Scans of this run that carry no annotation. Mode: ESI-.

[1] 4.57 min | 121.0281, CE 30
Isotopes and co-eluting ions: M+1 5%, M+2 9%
m/z;intensidade
121.028;100
94.028;33
66.033;2

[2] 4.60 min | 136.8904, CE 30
m/z;intensidade
93.033;100
136.891;73
93.044;16
94.028;7
92.049;4

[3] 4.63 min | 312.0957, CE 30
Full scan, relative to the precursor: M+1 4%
m/z;intensidade
134.046;100
204.009;5
299.186;4
303.102;3

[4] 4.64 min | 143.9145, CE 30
m/z;intensidade
99.924;100
143.915;19
100.924;9
100.075;3

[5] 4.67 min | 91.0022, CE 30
m/z;intensidade
56.899;100
82.989;96

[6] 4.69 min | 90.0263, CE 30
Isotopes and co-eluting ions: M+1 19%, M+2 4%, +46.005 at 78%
m/z;intensidade
90.026;100
71.012;28
59.012;24
87.007;18
60.991;6

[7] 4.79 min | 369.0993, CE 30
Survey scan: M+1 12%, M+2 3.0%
m/z;intensidade
134.046;100
86.023;4

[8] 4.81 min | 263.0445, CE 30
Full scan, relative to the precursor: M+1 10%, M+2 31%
m/z;intensidade
111.018;100
88.076;76
219.020;75
70.034;68
58.079;64

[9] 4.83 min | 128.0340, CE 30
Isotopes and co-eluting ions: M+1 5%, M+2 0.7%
m/z;intensidade
128.034;100
85.028;3
82.028;3
84.044;2

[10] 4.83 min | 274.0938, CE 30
m/z;intensidade
177.902;100
89.023;52
274.094;40
116.927;24
178.903;17
117.928;15
255.880;10

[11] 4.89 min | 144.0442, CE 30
m/z;intensidade
99.924;100
144.044;26
100.925;12
100.076;5
101.059;3

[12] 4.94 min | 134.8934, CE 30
m/z;intensidade
92.024;100
134.893;86
107.035;4

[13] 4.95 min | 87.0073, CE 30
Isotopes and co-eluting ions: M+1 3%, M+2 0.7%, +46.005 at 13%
m/z;intensidade
87.007;100
59.012;10
59.983;4
53.677;2
80.151;2
81.421;2
50.794;2

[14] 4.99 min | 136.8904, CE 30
m/z;intensidade
93.033;100
136.891;75
93.044;23
92.049;7
94.028;6

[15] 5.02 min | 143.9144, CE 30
m/z;intensidade
99.924;100
143.915;17
100.924;7

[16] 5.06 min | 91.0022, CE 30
m/z;intensidade
74.425;100

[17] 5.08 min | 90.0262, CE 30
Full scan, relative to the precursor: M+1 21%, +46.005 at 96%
m/z;intensidade
90.026;100
71.012;29
87.007;22
59.012;21

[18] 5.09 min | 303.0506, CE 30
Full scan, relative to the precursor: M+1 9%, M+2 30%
m/z;intensidade
267.074;100
135.030;35
268.077;7

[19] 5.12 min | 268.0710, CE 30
m/z;intensidade
135.030;100
136.035;8

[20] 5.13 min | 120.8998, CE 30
m/z;intensidade
94.028;100
120.900;26
93.033;5
66.033;5

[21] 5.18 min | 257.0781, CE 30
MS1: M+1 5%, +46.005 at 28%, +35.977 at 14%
m/z;intensidade
125.034;100
124.039;6
167.044;6

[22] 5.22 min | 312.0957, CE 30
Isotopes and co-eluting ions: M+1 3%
m/z;intensidade
134.046;100
87.366;3
188.125;3
244.722;3

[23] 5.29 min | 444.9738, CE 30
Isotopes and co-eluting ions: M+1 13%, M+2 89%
m/z;intensidade
283.069;100
151.025;57
116.906;53
284.072;6

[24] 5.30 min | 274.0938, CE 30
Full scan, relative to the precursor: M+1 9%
m/z;intensidade
89.023;100
274.093;69
177.903;52
178.902;7
142.050;5
148.948;4

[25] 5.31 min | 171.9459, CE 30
m/z;intensidade
154.946;100
115.919;32
171.946;31
99.924;13
130.086;5
111.080;4

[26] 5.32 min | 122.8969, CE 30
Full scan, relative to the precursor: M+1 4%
m/z;intensidade
94.028;100
95.012;31
66.033;10
95.032;6
122.897;5
94.979;5
96.044;4
67.028;3

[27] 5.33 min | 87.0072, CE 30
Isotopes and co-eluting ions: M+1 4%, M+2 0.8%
m/z;intensidade
87.007;100
59.012;10
79.773;2
52.881;2
75.679;2
67.366;2

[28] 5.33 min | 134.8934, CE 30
m/z;intensidade
92.024;100
134.893;64
107.035;4

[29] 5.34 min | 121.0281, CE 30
m/z;intensidade
121.028;100
94.028;27
61.987;4
66.033;1
93.860;1
93.033;1

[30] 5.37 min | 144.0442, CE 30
m/z;intensidade
99.924;100
144.044;68
100.925;13
100.075;10
101.059;8
115.919;6
102.054;6
83.049;5
74.023;5

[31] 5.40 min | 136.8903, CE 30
m/z;intensidade
93.033;100
136.890;73
93.044;18
94.028;8
108.044;7
92.049;5

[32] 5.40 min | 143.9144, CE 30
m/z;intensidade
99.924;100
143.914;19
100.075;8
100.924;8
74.023;3
115.919;3

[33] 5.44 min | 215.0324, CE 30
m/z;intensidade
177.902;100
178.902;18
59.012;15
93.125;13
89.117;11

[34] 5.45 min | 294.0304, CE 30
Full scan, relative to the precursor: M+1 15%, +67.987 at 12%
m/z;intensidade
173.971;100
164.071;78
294.030;41
127.965;15
147.044;12
257.078;6
61.986;5
146.960;3

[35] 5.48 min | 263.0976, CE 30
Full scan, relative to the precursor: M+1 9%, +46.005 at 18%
m/z;intensidade
147.066;100
115.919;40
183.066;33
233.086;13
79.955;8
233.000;7
123.043;4
201.009;3

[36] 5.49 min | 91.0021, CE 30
m/z;intensidade
74.565;100
73.546;97
53.101;94

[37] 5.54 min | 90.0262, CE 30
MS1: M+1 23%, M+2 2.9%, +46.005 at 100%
m/z;intensidade
90.026;100
71.012;21
59.012;17
87.007;14

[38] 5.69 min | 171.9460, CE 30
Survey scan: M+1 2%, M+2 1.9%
m/z;intensidade
115.919;100
171.946;98
99.924;39
154.946;29
130.086;21
116.919;8
111.080;7
74.023;3

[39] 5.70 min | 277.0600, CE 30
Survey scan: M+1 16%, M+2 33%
m/z;intensidade
121.028;100
145.957;45
125.035;43
71.992;40
159.068;40
71.048;36

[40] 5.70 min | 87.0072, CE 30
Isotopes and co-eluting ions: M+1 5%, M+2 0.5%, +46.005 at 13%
m/z;intensidade
87.007;100
59.012;5
54.496;2

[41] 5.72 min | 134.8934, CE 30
m/z;intensidade
92.024;100
134.893;70
107.035;3

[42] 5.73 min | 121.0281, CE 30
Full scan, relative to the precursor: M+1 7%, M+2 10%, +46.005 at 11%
m/z;intensidade
121.028;100
94.028;34
66.033;2

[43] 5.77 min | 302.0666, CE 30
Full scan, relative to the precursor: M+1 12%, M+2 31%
m/z;intensidade
125.034;100
61.987;93
92.671;60
99.533;57
177.262;55
88.637;54
169.571;52
159.460;52
185.304;51
77.186;48
72.678;47
94.487;47
71.600;44
57.639;43

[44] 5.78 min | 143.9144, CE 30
m/z;intensidade
99.924;100
143.914;19
100.925;9
100.075;4

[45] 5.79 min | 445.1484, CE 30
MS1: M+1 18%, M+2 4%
m/z;intensidade
178.050;100
134.060;15
179.053;4

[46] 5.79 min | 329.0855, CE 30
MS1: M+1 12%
m/z;intensidade
61.987;100
241.102;3

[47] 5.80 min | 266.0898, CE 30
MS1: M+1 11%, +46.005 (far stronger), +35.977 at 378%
m/z;intensidade
134.046;100
266.091;4

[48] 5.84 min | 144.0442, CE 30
m/z;intensidade
99.924;100
144.044;33
100.924;13
100.075;3
101.059;3

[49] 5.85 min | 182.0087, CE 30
m/z;intensidade
138.055;100
108.044;13
139.058;5
182.009;3

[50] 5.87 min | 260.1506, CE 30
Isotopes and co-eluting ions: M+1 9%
m/z;intensidade
74.023;100
260.151;91

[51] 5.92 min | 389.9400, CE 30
m/z;intensidade
113.023;100
61.987;65
175.024;25
326.945;10
285.128;6
99.007;6
170.195;5
70.987;4
55.927;4

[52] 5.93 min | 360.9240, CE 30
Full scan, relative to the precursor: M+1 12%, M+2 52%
m/z;intensidade
113.023;100
175.023;66
288.974;16
346.095;14

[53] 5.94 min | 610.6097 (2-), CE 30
m/z;intensidade
346.056;100
408.012;85
134.046;59
96.968;52
328.046;43
158.925;40
339.079;38
272.958;27
426.023;25
92.673;16
686.143;10
347.059;9
211.000;9
571.126;8
174.980;7
192.991;6
419.047;6
401.035;5

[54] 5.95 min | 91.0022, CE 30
m/z;intensidade
90.932;100
90.026;45
91.027;43
89.924;5

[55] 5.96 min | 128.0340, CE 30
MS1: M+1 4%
m/z;intensidade
128.034;100
85.028;3
82.028;2
84.044;1
101.023;1

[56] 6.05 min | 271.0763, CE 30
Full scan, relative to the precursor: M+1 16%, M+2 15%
m/z;intensidade
271.077;100
179.012;13
175.908;3
114.932;2
79.956;2

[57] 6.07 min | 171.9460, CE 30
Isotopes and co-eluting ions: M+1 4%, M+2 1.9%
m/z;intensidade
115.919;100
171.946;99
99.924;43
130.086;34
154.946;18
116.919;8
111.080;4
74.023;4
127.075;4
93.033;3

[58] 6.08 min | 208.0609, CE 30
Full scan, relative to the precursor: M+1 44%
m/z;intensidade
208.061;100
180.066;34
146.060;24
164.071;21
136.076;12
152.070;11
161.045;11
108.044;10
181.070;4
73.028;4
59.012;4
164.083;3
102.921;3
139.071;3
98.068;2

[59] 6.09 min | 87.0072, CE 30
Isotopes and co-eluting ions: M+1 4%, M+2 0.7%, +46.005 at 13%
m/z;intensidade
87.007;100
59.012;5
59.984;3
57.965;2

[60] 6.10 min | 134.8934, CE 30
m/z;intensidade
92.024;100
134.893;74
107.035;3

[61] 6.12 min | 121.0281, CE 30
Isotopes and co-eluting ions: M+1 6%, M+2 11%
m/z;intensidade
121.028;100
94.028;31
66.033;2
61.987;1

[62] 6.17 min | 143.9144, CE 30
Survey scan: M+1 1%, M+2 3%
m/z;intensidade
99.924;100
143.915;19
100.925;10

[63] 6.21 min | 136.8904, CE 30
m/z;intensidade
93.033;100
136.891;55
93.044;13
94.028;6
92.049;5
109.003;4
108.044;3

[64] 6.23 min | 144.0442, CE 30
m/z;intensidade
99.924;100
144.044;24
100.925;12

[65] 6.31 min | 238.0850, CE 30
m/z;intensidade
202.108;100
194.905;21
158.117;6
139.982;5
116.927;5
120.010;4
203.112;4
216.234;4
61.987;4
118.023;3

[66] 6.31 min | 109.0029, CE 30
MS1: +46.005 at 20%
m/z;intensidade
66.033;100
109.003;13
67.028;9

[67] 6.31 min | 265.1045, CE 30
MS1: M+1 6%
m/z;intensidade
61.987;100
134.046;10
118.090;4

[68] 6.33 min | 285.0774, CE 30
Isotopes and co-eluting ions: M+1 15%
m/z;intensidade
270.054;100
285.078;38
115.919;18
165.989;16
97.952;4
239.790;4

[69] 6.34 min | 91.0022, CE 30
m/z;intensidade
71.647;100

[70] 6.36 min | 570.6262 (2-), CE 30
m/z;intensidade
96.968;100
346.057;95
134.046;75
408.013;39
272.958;34
176.935;34
328.046;30
437.079;13
733.239;13
314.019;12
385.057;12
339.078;11
158.924;10
112.015;9
437.577;9
885.161;8
328.261;8
599.940;7

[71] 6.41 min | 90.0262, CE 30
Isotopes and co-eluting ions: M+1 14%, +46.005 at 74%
m/z;intensidade
90.026;100
71.012;31
59.012;28
87.007;23

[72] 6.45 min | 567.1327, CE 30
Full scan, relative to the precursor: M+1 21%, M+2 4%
m/z;intensidade
61.987;100

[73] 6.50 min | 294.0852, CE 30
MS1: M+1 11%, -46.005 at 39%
m/z;intensidade
134.046;100

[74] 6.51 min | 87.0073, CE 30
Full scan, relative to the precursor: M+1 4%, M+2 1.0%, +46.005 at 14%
m/z;intensidade
87.007;100
59.012;12
59.984;2

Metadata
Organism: Mus musculus
Mass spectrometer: Thermo Q Exactive Orbitrap
Study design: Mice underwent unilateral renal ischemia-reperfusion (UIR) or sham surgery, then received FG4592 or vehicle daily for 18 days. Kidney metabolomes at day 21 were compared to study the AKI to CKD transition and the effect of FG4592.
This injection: time: day 21 after surgery; material: kidney; strain: C57BL/6; treatment: sham surgery; method: negative mode
Study: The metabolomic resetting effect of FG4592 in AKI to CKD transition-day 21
